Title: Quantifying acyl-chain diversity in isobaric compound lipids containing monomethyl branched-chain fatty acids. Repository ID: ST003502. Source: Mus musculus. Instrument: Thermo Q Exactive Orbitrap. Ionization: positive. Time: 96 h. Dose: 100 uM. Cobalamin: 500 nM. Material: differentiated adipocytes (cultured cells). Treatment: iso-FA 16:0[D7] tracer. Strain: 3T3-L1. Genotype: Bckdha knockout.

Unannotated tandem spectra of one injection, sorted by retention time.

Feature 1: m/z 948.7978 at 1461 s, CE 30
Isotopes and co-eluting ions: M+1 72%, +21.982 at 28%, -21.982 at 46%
92.0115; I=92
120.1632; I=85
121.1127; I=100
212.0816; I=100
258.7073; I=90
306.2502; I=90
355.8741; I=93

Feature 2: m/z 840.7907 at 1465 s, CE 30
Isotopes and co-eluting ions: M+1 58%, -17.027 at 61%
67.0544; I=56
69.0699; I=46
74.0962; I=59
81.0700; I=100
83.0856; I=28
92.0120; I=43
95.0858; I=60
97.1015; I=28
102.1275; I=27
109.1016; I=26
121.1008; I=39
135.1168; I=28
149.9887; I=30
339.8862; I=26
543.5200; I=35
557.5453; I=37
560.4738; I=42
697.1118; I=43

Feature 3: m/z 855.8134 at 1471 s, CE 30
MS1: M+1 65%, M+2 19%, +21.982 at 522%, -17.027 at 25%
68.0569; I=24
92.0079; I=100
191.1510; I=24
330.2656; I=27
581.4814; I=27
583.5474; I=34

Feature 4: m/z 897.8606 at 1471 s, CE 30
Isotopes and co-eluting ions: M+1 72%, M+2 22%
88.1119; I=100

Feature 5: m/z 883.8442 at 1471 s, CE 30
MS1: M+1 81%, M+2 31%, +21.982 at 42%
74.0964; I=100

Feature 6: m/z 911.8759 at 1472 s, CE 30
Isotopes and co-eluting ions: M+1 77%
85.1012; I=4
102.1276; I=100

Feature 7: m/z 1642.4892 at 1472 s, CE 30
547.4736; I=6
548.4800; I=4
556.5339; I=9
557.5333; I=4
569.4504; I=10
578.5140; I=20
579.5189; I=7
832.7379; I=100
833.7401; I=91

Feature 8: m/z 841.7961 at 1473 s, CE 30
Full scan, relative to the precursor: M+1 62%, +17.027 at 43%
92.0059; I=68
92.0120; I=100
125.0110; I=33
135.1169; I=42
141.0181; I=38
406.9170; I=43
483.3723; I=47

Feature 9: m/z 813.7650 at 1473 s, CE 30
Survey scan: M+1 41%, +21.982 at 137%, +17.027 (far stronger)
57.0699; I=62
70.9346; I=32
81.0699; I=100
83.0850; I=42
92.0112; I=72
95.0852; I=78
97.1003; I=41
109.1009; I=60
121.1011; I=60
533.4581; I=85
556.5295; I=46
628.5607; I=45
633.4476; I=41
726.9469; I=44
813.7576; I=83

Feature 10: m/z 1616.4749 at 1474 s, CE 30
132.4990; I=4
138.6687; I=4
138.9431; I=4
191.8652; I=6
213.6333; I=5
373.1808; I=6
412.9173; I=7
556.5303; I=10
569.4556; I=12
578.5151; I=15
579.5173; I=16
686.7281; I=8
806.7233; I=63
807.7219; I=66
832.7391; I=93
833.7402; I=100
949.6200; I=10
1094.3623; I=10

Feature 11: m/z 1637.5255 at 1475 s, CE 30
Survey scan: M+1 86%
121.1011; I=6
181.0658; I=5
215.1546; I=6
223.8872; I=6
226.8869; I=6
237.2198; I=6
240.2405; I=6
454.1668; I=10
454.2814; I=7
547.4695; I=52
556.5316; I=100
586.6903; I=8
1014.0613; I=10
1145.3134; I=10
1212.3712; I=9

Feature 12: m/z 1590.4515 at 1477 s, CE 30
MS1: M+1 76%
181.3590; I=3
226.9403; I=3
227.3403; I=4
230.8717; I=3
264.1348; I=4
342.6869; I=4
439.6357; I=6
552.4965; I=5
556.5299; I=6
578.5087; I=6
806.7161; I=100
832.7332; I=16

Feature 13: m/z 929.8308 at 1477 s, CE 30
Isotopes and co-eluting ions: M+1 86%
67.0538; I=55
67.9980; I=41
74.0964; I=48
81.0696; I=58
88.1119; I=62
92.0113; I=51
95.0851; I=62
102.1277; I=100
109.1006; I=50
116.8815; I=39
131.0853; I=70
135.1174; I=43
148.1616; I=51
311.2611; I=56
320.3114; I=46
556.5231; I=70

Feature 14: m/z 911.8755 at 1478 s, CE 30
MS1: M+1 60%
102.1276; I=100

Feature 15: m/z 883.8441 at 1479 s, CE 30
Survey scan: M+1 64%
74.0964; I=100

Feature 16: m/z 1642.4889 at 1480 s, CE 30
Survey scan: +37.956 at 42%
114.3424; I=9
122.2141; I=7
123.0230; I=7
137.1764; I=7
162.4725; I=7
681.3253; I=14
832.7387; I=86
833.7425; I=100

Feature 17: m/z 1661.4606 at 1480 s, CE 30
162.7971; I=6
172.0567; I=8
174.1891; I=7
183.0340; I=6
237.8321; I=9
547.4656; I=12
556.5355; I=12
597.4894; I=16
832.7355; I=70
833.7395; I=74
851.7086; I=91
852.7118; I=100

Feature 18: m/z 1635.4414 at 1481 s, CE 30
134.2520; I=8
136.5256; I=7
143.9634; I=7
217.5175; I=10
272.4716; I=12
307.4681; I=12
503.5924; I=14
559.2037; I=14
612.2864; I=13
806.7265; I=29
807.7203; I=41
825.6869; I=33
826.6987; I=21
832.7421; I=24
833.7432; I=25
851.7134; I=100
852.7101; I=95
1099.3983; I=17

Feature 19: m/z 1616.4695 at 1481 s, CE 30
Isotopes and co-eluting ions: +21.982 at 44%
144.0524; I=21
186.7931; I=20
245.2969; I=22
262.3808; I=22
304.3283; I=24
348.5312; I=28
806.7193; I=77
807.7363; I=36
832.7335; I=88
833.7440; I=100
1014.0017; I=39
1089.2679; I=40
1519.6635; I=44

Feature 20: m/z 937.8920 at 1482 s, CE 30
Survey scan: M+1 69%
85.1007; I=3
102.1276; I=100

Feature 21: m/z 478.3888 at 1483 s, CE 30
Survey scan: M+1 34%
88.1119; I=100

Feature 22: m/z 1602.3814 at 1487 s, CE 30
119.7822; I=4
127.8132; I=5
206.9709; I=6
316.1053; I=7
350.5415; I=6
543.4413; I=7
549.4926; I=11
571.4728; I=11
619.0256; I=8
799.6754; I=65
800.6838; I=45
825.6885; I=82
825.8338; I=11
826.7000; I=100
828.3826; I=8
900.6992; I=8
1087.1252; I=10
1099.7058; I=10

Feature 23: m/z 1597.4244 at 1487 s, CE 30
121.1005; I=8
123.1161; I=7
174.6009; I=7
232.2602; I=6
237.2200; I=10
331.2067; I=7
521.4562; I=29
522.4598; I=16
523.4716; I=20
524.4765; I=16
547.4696; I=42
548.4752; I=23
549.4868; I=100
550.4871; I=60
556.7990; I=7
667.1774; I=8
828.7444; I=8
1086.7179; I=10

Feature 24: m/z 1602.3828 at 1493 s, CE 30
113.8802; I=4
121.9058; I=4
133.5252; I=4
145.6378; I=4
457.7297; I=6
521.4647; I=7
543.4403; I=10
549.4868; I=12
571.4668; I=10
572.4769; I=9
799.6750; I=67
800.6804; I=57
825.6871; I=87
826.6998; I=100
1046.8055; I=8

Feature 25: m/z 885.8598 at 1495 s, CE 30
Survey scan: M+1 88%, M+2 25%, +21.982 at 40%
88.1119; I=100
92.0109; I=4
102.1276; I=3

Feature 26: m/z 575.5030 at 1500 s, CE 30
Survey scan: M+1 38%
57.0699; I=40
67.0542; I=46
69.0696; I=58
71.0853; I=35
81.0696; I=82
83.0853; I=94
85.1010; I=30
92.0074; I=26
92.0121; I=46
95.0853; I=87
97.1010; I=23
107.0855; I=33
109.1010; I=61
121.1011; I=47
135.1167; I=45
149.1310; I=28
250.1494; I=24
575.4982; I=100

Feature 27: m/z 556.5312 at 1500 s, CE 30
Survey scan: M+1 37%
67.0542; I=41
71.0853; I=29
81.0696; I=49
83.0853; I=39
89.0592; I=38
92.0098; I=84
95.0854; I=58
109.1009; I=28
120.0015; I=26
256.2921; I=28
355.7464; I=27
355.8960; I=28
556.5248; I=100

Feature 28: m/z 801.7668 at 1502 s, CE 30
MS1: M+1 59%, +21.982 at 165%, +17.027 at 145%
57.0700; I=65
67.0546; I=40
69.0699; I=40
71.0854; I=95
81.0699; I=82
85.1015; I=58
92.0092; I=54
95.0858; I=77
97.1010; I=42
109.1011; I=64
358.0360; I=38
482.8874; I=45
521.4534; I=89
528.4981; I=95
530.5167; I=100
551.5034; I=42
695.1208; I=41
782.5603; I=45

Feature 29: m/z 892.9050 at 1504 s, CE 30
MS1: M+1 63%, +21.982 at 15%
74.0964; I=100
88.1119; I=4
102.1275; I=14

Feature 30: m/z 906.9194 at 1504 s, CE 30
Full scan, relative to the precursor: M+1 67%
88.1119; I=100

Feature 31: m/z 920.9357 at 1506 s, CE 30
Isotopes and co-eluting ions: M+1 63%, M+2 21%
85.1011; I=3
102.1276; I=100

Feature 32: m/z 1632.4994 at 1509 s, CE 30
112.5028; I=7
118.9783; I=7
144.3167; I=7
190.9845; I=10
237.1220; I=10
242.7787; I=9
507.7998; I=12
557.0883; I=13
578.5143; I=26
697.0904; I=16
813.6943; I=78
814.6929; I=87
839.7125; I=18
840.7168; I=19
841.7994; I=100
842.7952; I=50
986.0225; I=15
1001.4626; I=15

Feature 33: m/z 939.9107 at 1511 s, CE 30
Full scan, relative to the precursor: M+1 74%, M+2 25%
85.1010; I=4
102.1276; I=100

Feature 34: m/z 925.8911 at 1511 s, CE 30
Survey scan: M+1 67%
88.1119; I=100

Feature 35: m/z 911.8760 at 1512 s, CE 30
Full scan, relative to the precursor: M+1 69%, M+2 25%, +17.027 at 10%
74.0964; I=100

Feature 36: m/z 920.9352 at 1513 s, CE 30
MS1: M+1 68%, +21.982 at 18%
92.0096; I=8
102.1276; I=100

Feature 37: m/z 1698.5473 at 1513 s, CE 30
556.5294; I=5
575.4999; I=3
578.5137; I=6
584.5605; I=4
597.4850; I=12
606.5518; I=9
607.5472; I=4
850.4883; I=4
860.7648; I=100
861.7701; I=76
1079.2954; I=4
1250.9069; I=3
1290.4594; I=4
1313.0490; I=3
1349.9344; I=4
1692.6718; I=3

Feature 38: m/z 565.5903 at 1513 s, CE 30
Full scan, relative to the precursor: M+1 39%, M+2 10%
57.0699; I=25
58.0762; I=15
60.0887; I=36
67.0542; I=23
73.0950; I=15
74.1043; I=29
81.0697; I=31
82.0762; I=20
83.0853; I=20
92.0100; I=28
95.0853; I=38
96.0917; I=42
109.1010; I=26
110.1071; I=22
282.2793; I=40
310.3090; I=40
418.5153; I=14
565.5932; I=100

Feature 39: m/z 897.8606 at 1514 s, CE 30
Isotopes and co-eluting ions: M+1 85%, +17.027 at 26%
71.0855; I=48
76.9668; I=26
81.0696; I=62
85.1011; I=31
92.0086; I=100
95.0857; I=59
102.1277; I=52
103.9542; I=27
109.1005; I=26
123.9467; I=29
551.5026; I=39
552.5001; I=61

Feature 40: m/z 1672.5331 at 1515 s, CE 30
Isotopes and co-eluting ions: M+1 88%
222.8713; I=3
291.2659; I=3
336.4597; I=3
355.9763; I=3
390.7335; I=4
556.5364; I=8
575.5081; I=5
578.5192; I=9
580.5309; I=5
584.5707; I=6
597.4888; I=7
834.7560; I=71
860.7647; I=100

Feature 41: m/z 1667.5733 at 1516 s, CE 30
126.9889; I=6
135.1168; I=7
144.1862; I=7
151.8234; I=7
189.9801; I=8
194.7616; I=8
201.1599; I=7
217.8680; I=7
320.1249; I=9
351.5807; I=10
354.9502; I=12
549.4847; I=48
556.5324; I=100
558.5451; I=23
575.5012; I=52
584.5586; I=56
894.8052; I=12
1000.9278; I=11

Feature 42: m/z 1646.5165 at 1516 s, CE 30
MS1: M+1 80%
549.4871; I=7
556.5347; I=5
558.5455; I=3
571.4723; I=5
578.5119; I=8
580.5319; I=5
834.7501; I=100

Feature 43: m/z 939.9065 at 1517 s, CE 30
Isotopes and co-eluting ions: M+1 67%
102.1276; I=100

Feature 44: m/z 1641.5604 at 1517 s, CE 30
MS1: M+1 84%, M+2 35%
121.1005; I=6
123.1159; I=5
135.1155; I=4
219.2082; I=3
237.2212; I=7
263.9124; I=4
459.8944; I=4
521.8148; I=4
530.5154; I=7
549.4857; I=100
549.5728; I=6
556.5300; I=83
558.5446; I=77
558.6271; I=6
584.5643; I=5
872.5129; I=4

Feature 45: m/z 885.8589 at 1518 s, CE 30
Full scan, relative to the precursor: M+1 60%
74.0964; I=100

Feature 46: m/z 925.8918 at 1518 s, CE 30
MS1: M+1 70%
88.1119; I=100
95.0852; I=4

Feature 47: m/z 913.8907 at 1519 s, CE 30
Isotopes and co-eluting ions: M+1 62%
102.1276; I=100

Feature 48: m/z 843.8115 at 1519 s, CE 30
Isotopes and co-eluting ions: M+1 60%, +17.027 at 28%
119.0257; I=78
195.1300; I=89
232.1064; I=96
356.1220; I=100
556.5280; I=92

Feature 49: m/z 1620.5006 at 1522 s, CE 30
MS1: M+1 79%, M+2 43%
136.6377; I=3
137.5067; I=3
144.4252; I=3
145.5932; I=4
145.6055; I=3
171.2090; I=4
232.1730; I=5
253.2542; I=4
437.7146; I=5
695.3757; I=6
808.7365; I=59
834.7513; I=100
869.2504; I=7
1044.8838; I=7
1251.6442; I=8

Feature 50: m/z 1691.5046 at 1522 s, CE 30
172.8056; I=5
204.6244; I=6
217.7246; I=6
226.2752; I=7
597.4827; I=22
598.4877; I=17
603.5260; I=9
697.5256; I=10
834.7604; I=50
835.7509; I=39
879.7380; I=98
880.7480; I=100
940.1229; I=12

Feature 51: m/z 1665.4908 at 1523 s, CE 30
295.2838; I=11
307.0684; I=9
360.3295; I=10
400.4126; I=11
458.0699; I=10
497.8820; I=12
597.4888; I=13
598.4867; I=12
603.8206; I=12
640.9351; I=11
834.7604; I=61
835.7585; I=51
853.7206; I=91
854.7208; I=100
879.7428; I=15
880.7424; I=25
1130.1379; I=13
1575.9706; I=13

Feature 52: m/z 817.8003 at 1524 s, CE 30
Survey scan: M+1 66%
79.9636; I=90
217.7795; I=100
325.8623; I=99
355.3589; I=91

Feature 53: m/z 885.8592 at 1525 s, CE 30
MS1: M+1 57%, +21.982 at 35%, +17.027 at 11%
74.0964; I=100
92.0092; I=3

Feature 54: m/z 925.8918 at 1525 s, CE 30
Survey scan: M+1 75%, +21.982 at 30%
88.1119; I=100
92.0116; I=10
95.0853; I=5

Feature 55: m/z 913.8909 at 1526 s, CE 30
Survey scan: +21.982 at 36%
74.0964; I=4
88.1118; I=5
102.1276; I=100

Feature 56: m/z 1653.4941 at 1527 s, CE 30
121.1005; I=6
135.1161; I=6
219.2096; I=5
237.2209; I=9
239.2365; I=13
272.4359; I=5
513.0804; I=5
523.4713; I=8
549.4854; I=100
550.4909; I=43
551.5034; I=19
552.5086; I=12
575.5020; I=45
576.5011; I=24
577.5157; I=46
578.5189; I=24
677.1703; I=7
1271.1154; I=7

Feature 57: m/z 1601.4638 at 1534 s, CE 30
123.1165; I=6
137.1314; I=6
139.2349; I=6
209.6610; I=6
228.1251; I=6
239.2354; I=14
256.0093; I=6
257.3885; I=6
313.2766; I=6
406.9549; I=6
416.7271; I=8
523.4691; I=71
524.4713; I=36
544.0537; I=8
549.4856; I=100
550.4921; I=40
551.5013; I=73
552.5051; I=36

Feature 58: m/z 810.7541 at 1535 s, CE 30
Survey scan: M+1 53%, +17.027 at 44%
57.0701; I=35
67.0004; I=31
68.0636; I=29
71.0853; I=54
85.1008; I=41
92.0101; I=39
95.0854; I=28
123.1165; I=36
178.9114; I=30
184.0731; I=40
468.3083; I=32
481.3323; I=36
505.8196; I=31
523.4714; I=43
533.3773; I=34
537.4842; I=100

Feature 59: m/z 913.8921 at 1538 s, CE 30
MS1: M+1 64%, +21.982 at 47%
88.1118; I=100

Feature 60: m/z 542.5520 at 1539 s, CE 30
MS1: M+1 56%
57.0335; I=65
57.0699; I=100
60.0888; I=42
69.0698; I=80
71.0854; I=34
72.0920; I=42
73.9192; I=28
74.1043; I=47
81.8742; I=32
83.0853; I=47
85.1010; I=44
88.1197; I=49
92.0071; I=77
92.0130; I=53
97.1007; I=58
173.8733; I=32
